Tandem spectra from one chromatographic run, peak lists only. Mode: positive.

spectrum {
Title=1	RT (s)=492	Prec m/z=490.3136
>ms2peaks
133.0862/24, 144.0780/21, 166.0903/15, 177.1134/25, 188.1023/12,
189.0465/11, 221.1374/13, 233.0671/8, 289.1626/19, 333.1869/22,
377.2149/17, 419.2191/9, 463.2511/9, 487.3038/33, 487.3634/19,
487.8032/57, 488.3093/20, 488.3562/8, 488.8042/8, 490.3112/999
}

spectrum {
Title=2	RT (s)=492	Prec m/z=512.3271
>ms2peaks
133.0874/16, 144.0751/14, 166.0894/20, 177.1115/19, 221.1384/11,
289.1605/11, 333.1868/22, 334.1929/10, 375.1984/16, 377.2148/10,
509.3196/56, 509.8169/37, 510.3204/17, 510.8125/9, 512.3237/999
}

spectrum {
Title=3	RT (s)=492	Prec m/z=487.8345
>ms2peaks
133.0848/999, 144.0752/922, 166.0902/261, 177.1101/855, 178.1140/369,
188.1011/298, 218.0988/345, 277.0970/243, 289.1635/349, 321.1288/316,
333.1867/828, 375.1989/418, 377.2135/503, 378.2178/292, 391.1864/279,
419.2284/289, 421.2467/246, 481.2599/565, 485.3482/254
}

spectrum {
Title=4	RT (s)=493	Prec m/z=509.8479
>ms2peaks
133.0845/50, 144.0731/33, 166.0897/42, 171.0600/30, 177.1125/48,
221.1375/27, 287.1464/23, 333.1888/31, 381.1862/22, 399.2769/21,
421.2269/42, 422.2115/20, 507.3287/999, 508.3321/392
}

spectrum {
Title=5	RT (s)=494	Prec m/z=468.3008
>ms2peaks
133.0844/31, 166.0892/14, 177.1129/24, 221.1367/7, 233.0686/15,
277.0951/11, 289.1629/10, 333.1868/25, 334.1992/9, 347.1624/7,
375.2008/11, 377.2147/11, 378.2212/8, 415.1818/7, 419.2270/7,
421.2501/8, 435.2190/10, 443.2814/9, 465.2905/54, 465.7924/46,
466.2947/18, 468.2995/999
}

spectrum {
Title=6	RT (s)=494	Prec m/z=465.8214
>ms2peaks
133.0860/135, 144.0768/67, 145.0200/28, 166.0890/56, 171.0626/29,
177.1115/92, 186.0854/38, 189.0440/36, 221.1380/35, 233.0683/95,
243.1228/28, 277.0929/39, 287.1917/28, 289.1631/66, 333.1881/101,
334.1921/47, 375.1977/44, 377.2136/51, 378.2133/54, 419.2254/40,
421.2565/28, 443.2791/49, 444.2813/38, 463.3045/999, 464.3059/645
}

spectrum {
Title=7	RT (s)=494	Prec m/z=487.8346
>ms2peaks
133.0857/999, 144.0764/495, 177.1127/565, 221.1387/344, 277.1004/308,
333.1839/411, 485.3456/639
}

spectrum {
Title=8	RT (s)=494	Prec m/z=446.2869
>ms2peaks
102.0648/11, 133.0870/22, 145.0108/10, 166.0911/18, 177.1125/30,
189.0415/11, 221.1367/15, 233.0633/12, 234.0699/10, 251.0779/10,
277.0963/15, 289.1671/10, 333.1898/16, 377.2131/11, 421.7640/15,
438.2437/12, 443.2780/67, 443.3379/14, 443.7791/75, 444.2726/30,
444.3393/10, 444.7833/10, 446.2855/999
}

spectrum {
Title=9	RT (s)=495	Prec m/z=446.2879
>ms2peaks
133.0868/23, 166.0872/16, 175.0957/14, 177.1116/19, 178.1186/9,
183.0755/11, 189.0453/14, 207.0528/16, 233.0697/26, 243.1134/10,
277.0901/10, 289.1565/13, 333.1861/23, 375.2049/11, 378.2128/9,
385.2532/10, 399.2655/10, 419.2292/21, 421.7630/11, 437.2363/21,
443.2772/33, 443.3350/33, 443.7784/49, 444.2801/30, 444.3357/30,
444.7833/26, 446.2861/999
}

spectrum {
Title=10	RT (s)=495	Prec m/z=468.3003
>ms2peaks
133.0858/51, 177.1086/37, 221.1402/37, 233.0724/37, 333.1906/31,
349.1790/28, 419.2142/33, 443.7707/32, 465.2958/48, 465.7906/124,
466.2998/36, 468.2968/999
}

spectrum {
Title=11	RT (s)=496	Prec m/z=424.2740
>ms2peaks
133.0870/25, 163.0269/34, 177.1119/25, 207.0509/32, 233.0687/39,
234.0712/25, 277.0913/39, 289.1627/35, 309.2778/174, 321.1186/38,
321.2095/26, 339.2135/33, 357.2242/26, 383.1879/36, 385.1821/38,
399.7495/28, 421.2643/117, 421.7649/115, 422.2632/73, 424.2715/999
}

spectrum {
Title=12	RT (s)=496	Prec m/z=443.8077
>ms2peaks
117.0888/406, 133.0868/948, 177.1113/860, 189.0410/914, 196.0865/384,
205.0924/377, 207.0526/555, 221.1405/609, 233.0711/999, 234.0689/362,
240.1056/374, 251.0799/542, 277.0927/723, 289.1656/698, 333.1907/463,
334.1932/374, 365.1479/406, 377.2137/498, 378.2018/485, 399.2538/488,
419.2282/441, 421.2558/584, 421.7568/336, 437.2366/552, 441.3188/663
}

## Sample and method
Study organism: Homo sapiens
MS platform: maXis
Sample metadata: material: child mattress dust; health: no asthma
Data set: Mattress Dust
Keywords: asthma
